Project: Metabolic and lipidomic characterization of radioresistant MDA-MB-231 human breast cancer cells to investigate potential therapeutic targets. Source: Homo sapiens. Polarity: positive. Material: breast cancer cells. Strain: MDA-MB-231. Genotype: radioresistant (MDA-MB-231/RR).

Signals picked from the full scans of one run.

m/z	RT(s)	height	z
803.4	1	8.8e4	-
802.9	2	9.7e4	-
800.2	2	4.6e4	-
760.8	2	5.0e4	-
507.6	3	5.7e4	1
610.7	3	4.8e4	-
732.5	4	5.1e4	1
760.5	4	1.0e5	-
819.0	4	7.5e4	-
802.6	4	1.1e5	-
1010.5	4	6.8e4	-
800.2	4	5.8e4	-
786.0	5	5.5e4	-
1011.3	5	1.8e5	-
802.0	5	8.4e4	-
1013.2	5	6.9e4	-
787.6	6	7.7e4	-
1011.3	6	1.7e5	1
819.6	6	5.5e4	-
895.7	6	4.7e4	-
610.2	6	4.8e4	-
613.1	6	4.3e4	-
732.6	6	4.9e4	1
1013.1	7	7.4e4	-
1010.6	7	7.3e4	-
761.5	7	5.9e4	-
804.4	7	6.0e4	-
761.5	7	5.5e4	-
818.7	7	4.5e4	-
594.7	7	4.9e4	-
734.4	7	4.3e4	-
1011.8	8	1.1e5	-
585.1	8	5.3e4	-
801.1	8	1.1e5	-
818.3	8	4.6e4	-
787.6	8	7.1e4	-
1013.1	8	6.7e4	-
819.2	8	6.0e4	1
761.1	8	4.3e4	-
760.7	8	8.9e4	-
507.6	8	5.5e4	-
803.8	9	7.4e4	-
507.6	9	5.3e4	-
802.8	9	1.2e5	-
1010.5	9	5.7e4	-
803.0	9	1.2e5	-
786.0	9	5.6e4	-
584.9	9	4.9e4	1
1010.9	9	1.2e5	-
1011.6	10	1.3e5	-
1009.4	10	4.7e4	-
578.7	11	4.3e4	1
610.9	11	5.1e4	-
592.8	11	4.7e4	-
506.6	11	1.3e5	-
804.1	11	8.0e4	-
610.3	11	4.4e4	-
608.8	11	4.2e4	-
787.8	11	7.4e4	-
819.0	11	6.4e4	-
1012.3	11	9.0e4	-
800.9	11	8.9e4	-
584.8	11	4.8e4	-
595.1	11	4.6e4	-
507.6	11	4.5e4	1
786.7	12	1.2e5	-
760.6	12	8.8e4	-
786.2	12	7.3e4	-
761.1	12	6.0e4	1
732.6	12	5.5e4	1
585.2	12	5.4e4	-
1012.3	12	9.8e4	-
817.2	12	4.3e4	-
789.1	12	4.6e4	-
732.5	12	4.5e4	-
800.3	12	5.4e4	-
788.5	13	5.6e4	-
1011.2	13	1.3e5	-
802.7	14	1.1e5	-
786.0	14	4.4e4	-
585.2	14	5.2e4	-
818.6	14	4.9e4	-
610.6	15	4.6e4	-
507.6	15	4.2e4	-
1013.4	15	5.8e4	-
592.8	16	4.2e4	-
819.6	16	5.0e4	-
760.5	16	8.1e4	1
761.5	16	7.1e4	-
786.3	16	7.8e4	-
585.1	17	6.1e4	-
507.6	17	4.6e4	-
760.0	17	4.7e4	-
789.1	17	4.5e4	-
720.4	17	4.2e4	-
1012.7	17	6.4e4	-
585.4	17	4.7e4	1
594.6	17	4.9e4	-
506.6	18	1.2e5	-
801.9	18	7.6e4	-
801.1	18	7.6e4	-
803.2	18	9.8e4	-
788.5	18	5.7e4	-
732.5	18	5.2e4	-
786.4	18	7.6e4	-
787.9	18	6.9e4	-
1011.9	19	1.1e5	-
802.3	19	6.9e4	-
818.6	19	5.8e4	-
803.1	19	1.1e5	-
1013.3	19	5.2e4	1
820.2	19	4.3e4	-
786.8	19	1.1e5	-
760.6	20	9.5e4	1
578.8	20	4.5e4	-
804.6	20	5.1e4	-
819.9	20	4.4e4	-
800.8	20	7.5e4	-
803.7	20	5.4e4	-
609.1	21	4.3e4	-
801.0	21	8.2e4	-
760.2	21	6.6e4	1
802.8	21	1.2e5	-
787.5	21	9.2e4	-
819.4	21	5.6e4	-
608.7	21	4.4e4	-
818.5	21	4.2e4	-
760.5	21	9.0e4	-
800.6	22	8.3e4	-
1012.7	22	7.1e4	-
786.1	22	4.5e4	-
1013.4	22	5.6e4	-
788.1	22	6.9e4	-
610.9	22	4.9e4	-
507.6	22	4.4e4	-
786.5	22	8.3e4	-
786.1	23	5.1e4	-
818.6	23	5.0e4	-
1011.2	23	1.2e5	-
1013.2	23	6.2e4	-
594.9	23	4.7e4	-
1010.5	23	5.4e4	-
585.1	23	5.8e4	-
1012.4	23	9.6e4	-
506.6	23	1.1e5	-
595.0	23	5.0e4	-
760.6	24	9.1e4	1
788.5	24	5.6e4	-
1013.4	24	5.9e4	-
786.3	24	8.1e4	-
578.5	24	4.4e4	-
819.8	25	4.8e4	-
1012.7	25	8.7e4	-
802.4	25	8.1e4	-
760.1	25	6.4e4	-
732.6	25	5.0e4	-
584.9	26	4.8e4	-
818.7	26	4.8e4	-
802.0	26	7.5e4	-
819.1	26	6.2e4	-
803.8	26	5.4e4	-
788.0	26	6.2e4	-
1010.9	26	1.1e5	-
818.6	26	4.6e4	-
610.8	26	4.5e4	-
578.6	26	4.6e4	-
720.4	26	4.2e4	1
801.2	27	8.5e4	-
786.2	27	6.8e4	-
1013.2	27	6.1e4	-
787.4	27	9.4e4	-
761.1	27	6.0e4	-
507.6	27	5.4e4	-
732.5	28	4.5e4	-
732.5	28	4.3e4	-
507.7	28	4.3e4	-
1012.1	28	9.7e4	-
802.8	28	1.0e5	-
594.8	28	4.3e4	-
760.5	28	9.7e4	1
578.7	28	4.8e4	-
1013.4	29	5.4e4	-
1010.3	29	4.3e4	-
803.1	29	1.1e5	1
594.9	29	5.1e4	-
608.8	29	4.5e4	-
760.1	29	5.3e4	-
786.8	29	1.1e5	-
610.5	29	4.7e4	-
788.2	29	6.2e4	-
732.5	30	4.3e4	-
1010.5	30	5.4e4	-
820.2	30	4.6e4	-
786.2	30	5.9e4	-
818.4	30	5.1e4	-
585.0	30	4.5e4	-
801.3	31	8.7e4	-
506.7	31	1.2e5	-
786.6	31	1.1e5	-
507.6	31	4.2e4	-
